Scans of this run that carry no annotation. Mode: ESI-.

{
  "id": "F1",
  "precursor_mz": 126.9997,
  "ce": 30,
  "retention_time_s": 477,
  "peak_list": [[80.3956,945],[91.8296,838],[119.1238,1000]]
}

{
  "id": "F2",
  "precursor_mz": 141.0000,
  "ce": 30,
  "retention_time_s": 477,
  "peak_list": [[79.4040,887],[88.9158,984],[102.7710,1000],[117.6155,959]]
}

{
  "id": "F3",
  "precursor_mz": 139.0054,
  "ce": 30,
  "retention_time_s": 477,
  "peak_list": [[91.2756,42],[96.9585,1000],[121.4165,40],[139.0057,217]]
}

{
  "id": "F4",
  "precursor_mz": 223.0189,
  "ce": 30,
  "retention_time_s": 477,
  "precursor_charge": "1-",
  "peak_list": [[94.9672,14],[99.0046,22],[112.1513,15],[114.1453,14],[141.0154,1000],[141.0517,31],[201.1203,20]]
}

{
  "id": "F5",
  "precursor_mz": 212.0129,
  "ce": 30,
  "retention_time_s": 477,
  "peak_list": [[92.0489,346],[134.0267,51],[136.0421,265],[141.0001,382],[146.0959,490],[148.1116,1000],[156.0111,249]]
}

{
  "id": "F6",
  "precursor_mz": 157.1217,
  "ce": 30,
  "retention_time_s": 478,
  "peak_list": [[75.0071,175],[88.8762,20],[89.0226,30],[93.0523,46],[98.9378,180],[113.0957,36],[113.9247,838],[114.9322,28],[157.1219,1000]]
}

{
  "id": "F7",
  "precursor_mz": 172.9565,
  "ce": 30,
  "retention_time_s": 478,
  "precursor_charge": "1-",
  "peak_list": [[76.9684,19],[154.9458,1000],[154.9757,11],[172.9565,206]]
}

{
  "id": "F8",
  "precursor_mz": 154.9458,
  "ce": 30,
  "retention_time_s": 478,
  "peak_list": [[72.9915,109],[75.9623,10],[80.9637,11],[94.9790,12],[154.9458,1000]]
}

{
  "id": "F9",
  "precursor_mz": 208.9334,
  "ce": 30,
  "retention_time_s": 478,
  "peak_list": [[106.0649,58],[126.9997,1000],[141.0154,133],[158.1095,54],[166.9830,71],[191.0554,67]]
}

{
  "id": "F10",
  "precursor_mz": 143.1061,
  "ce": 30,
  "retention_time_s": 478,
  "peak_list": [[76.4141,256],[136.9328,235],[143.1068,1000]]
}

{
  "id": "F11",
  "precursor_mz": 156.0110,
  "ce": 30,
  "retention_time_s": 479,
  "peak_list": [[78.9718,16],[79.9797,29],[92.0489,474],[156.0109,1000]]
}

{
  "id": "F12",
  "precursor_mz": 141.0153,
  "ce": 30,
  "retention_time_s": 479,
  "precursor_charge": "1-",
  "peak_list": [[86.9634,872],[92.0579,920],[111.4575,1000],[136.6198,883]]
}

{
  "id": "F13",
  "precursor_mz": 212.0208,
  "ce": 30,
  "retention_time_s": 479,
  "peak_list": [[92.0490,376],[134.0267,60],[136.0422,233],[141.0000,363],[146.0959,506],[148.1116,1000],[156.0111,243],[212.0237,85]]
}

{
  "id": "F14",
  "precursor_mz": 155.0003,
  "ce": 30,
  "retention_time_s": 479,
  "peak_list": [[72.9918,1000],[73.0279,180],[122.1020,126],[143.8773,122]]
}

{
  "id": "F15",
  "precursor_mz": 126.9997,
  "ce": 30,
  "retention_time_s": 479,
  "peak_list": [[126.9037,1000]]
}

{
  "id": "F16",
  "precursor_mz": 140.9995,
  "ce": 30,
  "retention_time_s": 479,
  "peak_list": [[87.7293,1000],[110.2333,976]]
}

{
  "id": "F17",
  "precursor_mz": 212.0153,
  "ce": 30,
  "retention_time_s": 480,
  "peak_list": [[92.0490,317],[134.0265,47],[136.0423,256],[140.9998,343],[146.0960,481],[148.1116,1000],[156.0109,226]]
}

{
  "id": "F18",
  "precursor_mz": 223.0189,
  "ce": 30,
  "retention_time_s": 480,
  "peak_list": [[92.9271,21],[99.0047,60],[141.0154,1000],[141.0514,26]]
}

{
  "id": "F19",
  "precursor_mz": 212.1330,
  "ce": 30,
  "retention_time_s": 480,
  "peak_list": [[92.0489,364],[134.0265,58],[136.0421,259],[140.9998,407],[146.0960,509],[148.1116,1000],[156.0108,221]]
}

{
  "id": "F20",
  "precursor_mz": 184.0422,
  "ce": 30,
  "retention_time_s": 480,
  "peak_list": [[73.9186,11],[76.9683,62],[87.0068,13],[94.9790,18],[144.9900,12],[166.0316,127],[182.0263,14],[184.0422,1000]]
}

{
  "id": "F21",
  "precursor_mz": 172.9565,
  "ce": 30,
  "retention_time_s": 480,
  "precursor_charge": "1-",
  "peak_list": [[76.9685,18],[154.9459,1000],[172.9565,202]]
}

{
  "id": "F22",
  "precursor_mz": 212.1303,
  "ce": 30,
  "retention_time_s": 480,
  "peak_list": [[92.0490,314],[134.0262,44],[136.0420,215],[140.9999,313],[146.0959,476],[148.1116,1000],[156.0109,178]]
}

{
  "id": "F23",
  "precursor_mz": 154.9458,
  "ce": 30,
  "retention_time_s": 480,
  "peak_list": [[72.9917,78],[98.1220,10],[147.9011,9],[154.9459,1000]]
}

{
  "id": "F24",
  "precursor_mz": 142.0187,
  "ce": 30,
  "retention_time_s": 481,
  "peak_list": [[80.9018,874],[83.5862,1000],[95.1592,821],[114.2972,919],[125.6200,923]]
}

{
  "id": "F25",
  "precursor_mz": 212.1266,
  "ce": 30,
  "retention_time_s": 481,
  "peak_list": [[92.0490,317],[136.0421,213],[141.0000,342],[146.0959,475],[148.1116,1000],[156.0111,232]]
}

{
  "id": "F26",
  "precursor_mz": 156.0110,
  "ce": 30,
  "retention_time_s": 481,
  "peak_list": [[71.9246,9],[78.9716,17],[79.9797,44],[92.0490,489],[93.0330,10],[156.0109,1000]]
}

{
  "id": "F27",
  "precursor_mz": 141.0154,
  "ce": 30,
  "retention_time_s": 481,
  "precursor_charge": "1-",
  "peak_list": [[86.6406,1000]]
}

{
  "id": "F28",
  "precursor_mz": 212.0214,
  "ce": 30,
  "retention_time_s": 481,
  "peak_list": [[92.0489,321],[134.0263,54],[136.0423,217],[140.9999,325],[146.0959,442],[148.1115,1000],[156.0112,226]]
}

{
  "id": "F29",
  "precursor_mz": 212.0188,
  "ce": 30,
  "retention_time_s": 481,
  "peak_list": [[92.0489,363],[136.0421,231],[140.9999,325],[146.0959,510],[148.1116,1000],[156.0111,201]]
}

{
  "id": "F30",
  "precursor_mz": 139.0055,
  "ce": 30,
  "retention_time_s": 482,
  "peak_list": [[88.7049,48],[96.9585,1000],[102.9241,47],[104.7461,50],[119.2159,49],[139.0058,227]]
}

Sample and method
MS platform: Thermo Q Exactive Plus Orbitrap
Run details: run type: pooled QC; method: CSH, negative mode; material: Jejunum
Dataset: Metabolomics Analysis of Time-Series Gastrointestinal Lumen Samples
